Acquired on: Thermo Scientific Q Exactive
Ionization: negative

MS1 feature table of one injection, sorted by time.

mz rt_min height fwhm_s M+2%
268.237 2.34 4.7e5 3 -
207.139 2.34 4.5e5 2 -
225.077 2.34 4.0e5 2 -
384.312 2.34 3.7e5 3 -
417.177 2.34 3.6e5 2 -
343.228 2.35 1.5e6 5 -
251.202 2.35 5.8e5 5 -
287.222 2.35 5.6e5 9 -
483.297 2.35 3.4e5 3 -
395.244 2.36 1.1e6 17 -
340.257 2.36 9.7e5 5 -
293.139 2.36 7.3e5 5 -
223.171 2.36 6.5e5 4 -
324.227 2.36 4.9e5 3 -
273.207 2.36 4.6e5 6 -
431.193 2.36 3.7e5 4 -
302.169 2.36 3.5e5 2 -
401.145 2.36 3.4e5 2 -
525.344 2.36 2.8e5 4 -
425.291 2.36 1.3e6 13 -
341.306 2.36 9.9e5 5 -
329.170 2.36 5.7e5 7 -
891.531 2.36 5.3e5 3 -
398.300 2.36 4.7e5 5 -
446.276 2.36 4.7e5 2 -
455.374 2.36 3.5e5 1 -
369.265 2.37 1.4e6 12 -
166.051 2.37 7.7e5 5 -
423.276 2.37 7.0e5 6 -
307.119 2.37 5.3e5 8 -
437.291 2.37 5.2e5 5 -
289.093 2.37 3.8e5 9 -
195.139 2.37 8.5e5 5 -
395.281 2.37 8.3e5 6 -
341.170 2.37 8.2e5 6 -
245.140 2.37 8.0e5 8 -
225.186 2.37 5.7e5 4 -
211.098 2.37 4.9e5 9 -
265.108 2.37 3.8e5 6 -
327.291 2.37 3.8e5 3 -
427.161 2.37 3.5e5 2 -
303.145 2.37 3.3e5 2 -
255.106 2.38 1.5e6 2 -
381.265 2.38 1.5e6 7 -
439.307 2.38 9.9e5 12 -
279.088 2.38 5.8e5 5 -
193.124 2.38 4.6e5 5 -
461.364 2.38 3.6e5 5 -
224.028 2.38 3.5e5 5 -
521.385 2.38 3.5e5 5 -
200.012 2.38 3.2e5 3 -
241.057 2.38 9.0e5 7 -
244.138 2.39 1.2e6 5 -
253.124 2.39 1.1e6 4 -
179.012 2.39 6.9e5 7 -
155.035 2.39 5.5e5 7 -
317.212 2.39 4.1e5 6 -
313.275 2.39 1.3e6 5 -
221.082 2.39 1.2e6 5 -
242.123 2.39 8.0e5 5 -
425.364 2.39 6.3e5 5 -
293.213 2.39 4.7e5 4 -
149.010 2.40 8.2e5 7 -
287.078 2.40 2.9e5 4 -
923.505 2.41 7.8e5 5 -
412.352 2.41 4.2e5 5 -
345.119 2.41 3.2e5 3 -
281.214 2.41 3.0e5 3 -
319.228 2.41 9.0e5 9 -
309.207 2.41 5.5e5 9 -
313.181 2.41 5.3e5 3 -
197.155 2.41 4.7e5 6 -
116.072 2.41 2.6e5 2 -
279.124 2.42 4.6e5 4 -
223.098 2.42 3.2e5 5 -
257.176 2.43 1.3e6 6 -
352.125 2.43 4.7e5 4 -
167.038 2.43 6.4e5 6 -
267.197 2.43 5.9e5 6 -
225.062 2.43 5.8e5 6 -
303.182 2.43 4.2e5 4 -
924.508 2.43 4.1e5 4 -
346.160 2.43 3.1e5 2 -
127.077 2.44 4.0e5 4 -
166.040 2.44 8.2e5 7 -
265.181 2.44 6.3e5 4 -
183.139 2.44 3.4e5 2 -
284.123 2.44 3.3e5 3 -
295.192 2.45 1.3e6 9 -
285.244 2.45 8.4e5 6 -
343.170 2.45 6.3e5 3 -
404.229 2.45 3.3e5 3 -
309.098 2.45 3.3e5 5 -
539.432 2.45 2.8e5 3 -
399.312 2.45 1.5e6 6 -
233.155 2.45 1.1e6 7 -
91.022 2.45 9.8e5 6 -
221.155 2.45 7.8e5 5 -
217.108 2.45 5.1e5 6 -
317.197 2.45 4.6e5 3 -
371.317 2.45 3.8e5 3 -
137.024 2.45 3.4e5 4 -
387.098 2.45 3.4e5 4 -
231.124 2.46 1.4e6 5 -
242.177 2.46 6.1e5 4 -
208.062 2.46 6.1e5 4 -
213.041 2.46 5.5e5 6 -
411.203 2.46 6.1e5 11 -
453.359 2.46 4.0e5 4 -
203.056 2.47 6.3e5 4 -
215.129 2.47 5.5e5 7 -
336.131 2.47 5.3e5 4 -
443.339 2.47 4.4e5 4 -
641.574 2.47 1.4e6 6 -
446.357 2.47 1.3e6 6 -
315.075 2.47 1.3e6 5 -
353.234 2.47 1.1e6 11 -
483.333 2.47 8.7e5 10 -
272.159 2.47 4.7e5 4 -
339.218 2.48 1.6e6 11 -
209.155 2.48 1.5e6 4 -
613.506 2.48 1.2e6 2 -
497.385 2.48 7.4e5 8 -
323.187 2.48 7.3e5 9 -
529.447 2.48 6.4e5 2 -
494.259 2.48 4.7e5 4 -
515.250 2.48 4.7e5 2 -
481.280 2.48 4.7e5 2 -
637.542 2.48 4.5e5 3 -
417.585 2.48 1.3e6 3 -
425.254 2.48 9.2e5 15 -
471.333 2.48 8.3e5 7 -
541.374 2.48 5.4e5 5 -
511.364 2.48 4.8e5 8 -
499.327 2.49 1.1e6 8 -
194.906 2.49 6.2e5 2 -
441.323 2.49 1.0e6 16 -
155.108 2.49 6.5e5 5 -
343.150 2.49 5.9e5 4 -
191.072 2.49 5.3e5 4 -
389.527 2.50 1.2e6 2 -
417.653 2.50 1.3e6 5 -
411.240 2.50 1.3e6 12 -
369.228 2.50 1.2e6 15 -
471.297 2.50 1.2e6 11 -
469.317 2.50 1.1e6 8 -
375.250 2.50 1.1e6 5 -
461.204 2.50 1.1e6 14 -
414.295 2.50 1.0e6 6 -
370.305 2.50 1.0e6 5 -
479.374 2.50 9.3e5 6 -
457.227 2.50 8.8e5 5 -
133.992 2.50 8.4e5 9 -
527.359 2.50 7.0e5 5 -
260.122 2.50 7.0e5 6 -
443.302 2.50 7.0e5 9 -
309.135 2.50 6.0e5 5 -
513.380 2.50 5.9e5 4 -
499.365 2.50 5.5e5 6 -
351.182 2.50 4.8e5 9 -
525.379 2.50 4.4e5 7 -
515.432 2.51 1.0e6 4 -
315.218 2.51 8.0e5 6 -
225.150 2.51 7.4e5 10 -
365.197 2.51 7.0e5 4 -
529.302 2.51 5.9e5 2 -
483.296 2.51 1.1e6 6 -
381.229 2.51 1.0e6 11 -
201.113 2.51 5.7e5 12 -
246.008 2.51 4.9e5 4 -
457.318 2.52 1.1e6 7 -
179.038 2.52 1.0e6 20 -
297.153 2.52 7.5e5 5 -
224.919 2.52 7.5e5 5 -
409.224 2.52 6.3e5 5 -
487.328 2.52 6.1e5 4 -
240.059 2.52 1.6e6 5 -
509.289 2.52 1.5e6 4 -
215.056 2.52 1.5e6 16 -
397.260 2.52 1.3e6 17 -
469.245 2.52 1.1e6 13 -
455.302 2.52 1.0e6 11 -
395.208 2.52 9.3e5 12 -
400.242 2.52 8.8e5 8 -
585.474 2.52 8.8e5 5 -
527.250 2.52 8.3e5 7 -
249.027 2.52 8.0e5 4 -
343.104 2.52 7.5e5 2 -
243.051 2.52 7.0e5 3 -
529.338 2.52 6.7e5 5 -
253.072 2.52 6.2e5 5 -
769.504 2.52 5.4e5 3 -
695.565 2.53 1.6e6 4 -
262.620 2.53 1.5e6 5 -
427.307 2.53 1.2e6 18 -
557.443 2.53 1.1e6 3 -
202.091 2.53 1.1e6 5 -
485.312 2.53 1.0e6 9 -
437.290 2.53 8.6e5 5 -
159.103 2.53 8.3e5 4 -
